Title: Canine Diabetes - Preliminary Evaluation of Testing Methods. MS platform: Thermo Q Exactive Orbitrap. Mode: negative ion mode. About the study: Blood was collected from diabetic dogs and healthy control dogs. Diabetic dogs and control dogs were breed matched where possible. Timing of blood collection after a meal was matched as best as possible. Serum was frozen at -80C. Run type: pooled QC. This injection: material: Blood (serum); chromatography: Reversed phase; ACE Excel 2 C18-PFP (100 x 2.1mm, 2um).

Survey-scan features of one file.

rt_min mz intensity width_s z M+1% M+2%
0.49 89.0100 1.7e5 4 - - -
0.49 88.8994 6.8e4 2 - - -
0.50 88.9651 1.8e5 6 - - -
0.50 178.9577 8.1e4 29 - - -
0.51 92.0067 1.3e5 28 - - -
0.52 197.8079 1.1e5 5 - - -
0.52 195.8109 1.0e5 4 - - -
0.53 298.9167 2.1e5 28 - - -
0.53 232.9744 1.2e5 29 - - -
0.53 100.9879 8.9e4 2 - - -
0.53 258.9148 8.8e4 5 - - -
0.53 92.0250 8.4e4 2 - - -
0.53 144.9229 1.8e5 5 - - -
0.53 178.8840 1.8e5 5 - - -
0.53 146.9234 1.2e5 3 - - -
0.53 89.0238 8.0e4 30 - - -
0.53 192.9283 7.6e4 3 - - -
0.53 231.8946 6.2e4 4 - - -
0.53 180.8809 6.2e4 4 - - -
0.53 254.8844 6.7e4 5 - - -
0.53 227.9004 6.4e4 6 1 13 -
0.53 256.9001 6.3e4 6 - - -
0.54 322.8979 4.1e5 5 1 9 18
0.54 160.9178 1.3e5 5 - - -
0.54 231.9315 1.2e5 8 - - -
0.54 204.9795 9.6e4 25 - - -
0.54 260.8975 6.6e4 5 - - -
0.54 132.9950 5.7e4 26 - - -
0.54 132.8679 1.4e5 6 - - -
0.54 344.8799 1.1e5 5 1 5 -
0.55 127.0150 7.0e4 36 - - -
0.55 178.9834 1.9e5 31 - - -
0.56 100.9879 9.2e4 2 - - -
0.56 92.0250 7.5e4 2 - - -
0.57 87.0084 2.1e5 34 - - -
0.57 221.9407 7.8e4 31 - - -
0.58 257.8191 9.1e4 5 - - -
0.58 255.8220 1.1e5 2 - - -
0.58 320.8859 8.2e4 7 - - -
0.59 164.8360 3.1e5 3 - - -
0.59 170.8333 1.1e5 3 - - -
0.59 205.8396 1.0e5 2 - - -
0.59 207.8367 8.9e4 2 - - -
0.59 168.8363 7.8e4 2 - - -
0.59 158.8467 6.5e4 2 - - -
0.60 88.9655 1.4e5 2 - - -
0.60 136.9323 9.0e4 4 - - -
0.60 92.0251 7.5e4 4 - - -
0.60 93.0075 6.7e4 34 - - -
0.60 246.9582 3.8e5 3 1 19 -
0.60 126.8811 1.9e5 3 - - -
0.60 336.9536 5.5e4 3 1 18 -
0.60 227.9147 5.5e4 2 - - -
0.61 157.9635 2.7e5 3 - - -
0.61 128.9678 1.6e5 3 1 14 54
0.61 287.9223 1.1e5 2 - - -
0.61 128.8782 1.1e5 3 - - -
0.61 318.9430 9.4e4 3 1 24 -
0.61 148.9313 6.6e4 3 - - -
0.61 216.9296 3.3e5 3 - - -
0.61 434.8696 2.2e5 2 1 11 -
0.61 334.9211 1.7e5 3 1 6 -
0.61 524.8637 1.3e5 3 1 8 -
0.61 390.8772 1.1e5 2 - - -
0.61 208.9170 1.1e5 4 - - -
0.61 264.9262 1.1e5 2 1 25 40
0.61 144.9447 7.3e4 3 - - -
0.61 352.9305 6.2e4 3 - - -
0.61 392.8942 5.9e4 2 - - -
0.61 546.8397 5.8e4 2 - - -
0.61 373.8923 5.8e4 2 2 44 -
0.61 402.9163 3.5e5 2 1 32 34
0.61 330.9091 2.6e5 2 1 22 16
0.61 172.8678 2.1e5 3 - - -
0.61 178.9490 1.8e5 3 - - -
0.61 374.8982 1.5e5 2 1 18 -
0.61 416.8792 1.5e5 2 1 19 -
0.61 400.9018 1.2e5 2 1 39 -
0.61 432.8562 5.7e4 2 - - -
0.62 148.9497 4.6e5 3 1 13 51
0.62 418.8933 4.4e5 2 1 22 -
0.62 302.8983 4.0e5 2 1 6 -
0.62 270.9434 2.8e5 2 1 32 29
0.62 166.9243 2.0e5 3 - - -
0.62 278.9076 2.0e5 2 1 17 51
0.62 508.8856 1.3e5 2 1 36 23
0.62 276.8922 7.4e4 3 - - -
0.62 386.9406 7.2e4 2 1 37 37
0.62 284.9044 7.2e4 2 - - -
0.62 228.9476 6.9e4 3 - - -
0.62 548.8523 5.8e4 2 - - -
0.62 236.9298 5.5e4 3 - - -
0.62 170.8709 3.4e5 3 - - -
0.62 346.8881 1.9e5 2 - - -
0.62 244.9638 9.1e4 2 1 26 -
0.62 263.9402 6.9e4 3 - - -
0.62 352.8915 6.2e4 2 - - -
0.62 356.9241 3.4e5 2 1 20 -
0.62 178.9775 3.4e5 1 - - -
0.62 354.9086 1.9e5 3 1 19 -
0.62 206.9726 1.4e5 1 - - -
0.62 486.8839 8.9e4 2 - - -
0.62 338.9310 8.3e4 2 1 35 41
0.62 150.9829 7.6e4 1 - - -
0.62 470.9057 6.7e4 2 1 28 40
0.63 372.9014 2.6e5 2 - - -
0.63 284.9174 2.0e5 2 - - -
0.63 222.9349 1.9e5 2 1 12 14
0.63 286.9340 1.5e5 1 - - -
0.63 330.9252 1.3e5 1 - - -
0.63 268.9402 1.3e5 3 1 21 -
0.63 422.8966 1.2e5 1 - - -
0.63 370.8861 1.1e5 1 - - -
0.63 328.9076 1.1e5 1 - - -
0.63 340.9464 1.0e5 2 - - -
0.63 232.9145 9.6e4 1 - - -
0.63 438.8731 7.6e4 1 - - -
0.63 308.9153 4.2e5 1 1 9 -
0.63 360.9254 2.6e5 1 1 12 -
0.63 440.8896 2.4e5 1 - - -
0.63 492.9000 1.5e5 1 - - -
0.63 146.9467 1.5e5 1 - - -
0.63 352.9077 1.4e5 1 - - -
0.63 560.8880 9.8e4 1 - - -
0.63 576.8644 8.8e4 1 - - -
0.63 408.9351 8.6e4 1 - - -
0.63 164.9570 8.2e4 2 - - -
0.63 574.8482 6.5e4 1 - - -
0.63 89.0240 6.2e4 3 - - -
0.63 300.9024 5.7e4 1 - - -
0.64 430.9286 4.5e5 2 1 17 -
0.64 268.9528 3.9e5 2 1 5 -
0.64 376.9027 2.8e5 1 - - -
0.64 128.9805 2.3e5 2 - - -
0.64 444.8906 1.8e5 1 - - -
0.64 216.9388 1.5e5 3 - - -
0.64 512.8787 1.4e5 1 - - -
0.64 374.9117 1.1e5 1 - - -
0.64 428.9138 1.1e5 1 - - -
0.64 496.9012 8.8e4 1 - - -
0.64 564.8875 7.8e4 1 - - -
0.64 326.9041 7.2e4 3 - - -
0.64 172.9703 7.0e4 2 - - -
0.64 236.9160 6.1e4 1 - - -
0.64 222.9468 5.6e4 1 - - -
0.64 514.8938 4.5e5 2 1 11 -
0.64 582.8825 3.0e5 1 - - -
0.64 498.9164 2.9e5 2 1 18 16
0.64 566.9035 2.1e5 1 1 24 17
0.64 394.8913 1.5e5 3 - - -
0.64 178.9573 1.4e5 3 - - -
0.64 580.8668 1.3e5 2 - - -
0.64 786.8438 1.1e5 2 1 38 79
0.64 634.8911 1.1e5 1 - - -
0.64 854.8264 9.3e4 1 - - -
0.64 336.9417 7.6e4 1 - - -
0.64 716.8427 6.9e4 1 - - -
0.64 784.8287 6.8e4 1 - - -
0.64 714.8298 6.0e4 1 - - -
0.64 702.8807 6.0e4 1 - - -
0.64 852.8127 5.8e4 1 - - -
0.64 211.9813 5.8e4 3 - - -
0.64 648.8762 3.6e5 2 1 10 66
0.64 358.9225 3.3e5 3 - - -
0.64 380.9040 2.8e5 3 1 5 -
0.64 718.8568 1.7e5 1 1 29 69
0.64 462.8789 1.3e5 2 - - -
0.64 292.9512 1.2e5 2 - - -
0.64 652.8553 1.2e5 2 - - -
0.64 598.8579 9.1e4 2 - - -
0.64 155.9914 8.9e4 3 - - -
0.64 802.8161 8.0e4 1 - - -
0.64 760.8480 7.7e4 1 - - -
0.64 696.8531 7.2e4 2 - - -
0.64 114.9361 6.8e4 1 - - -
0.64 734.8298 6.6e4 1 - - -
0.64 558.8804 6.2e4 1 - - -
0.64 922.8119 6.1e4 1 - - -
0.64 328.9173 5.8e4 1 - - -
0.64 692.8389 5.8e4 1 - - -
0.64 199.9813 5.7e4 2 - - -
0.65 516.8782 1.8e5 2 1 16 -
0.65 584.8660 1.3e5 2 - - -
0.65 831.8301 8.7e4 2 - - -
0.65 140.9806 8.0e4 5 - - -
0.65 729.8469 7.7e4 1 - - -
0.65 789.8520 7.5e4 1 - - -
0.65 755.8562 7.5e4 1 - - -
0.65 763.8420 7.3e4 1 1 54 -
0.65 695.8530 6.7e4 2 - - -
0.65 514.8619 5.9e4 2 - - -
0.65 857.8359 5.9e4 1 - - -
0.65 721.8614 5.7e4 1 - - -
0.65 858.8327 1.0e5 1 - - -
0.65 666.8463 9.4e4 2 - - -
0.65 926.8222 8.7e4 1 - - -
0.65 736.8165 8.2e4 2 - - -
0.65 600.8409 7.3e4 2 - - -
0.65 184.9703 7.2e4 2 - - -
0.65 865.8250 7.1e4 1 - - -
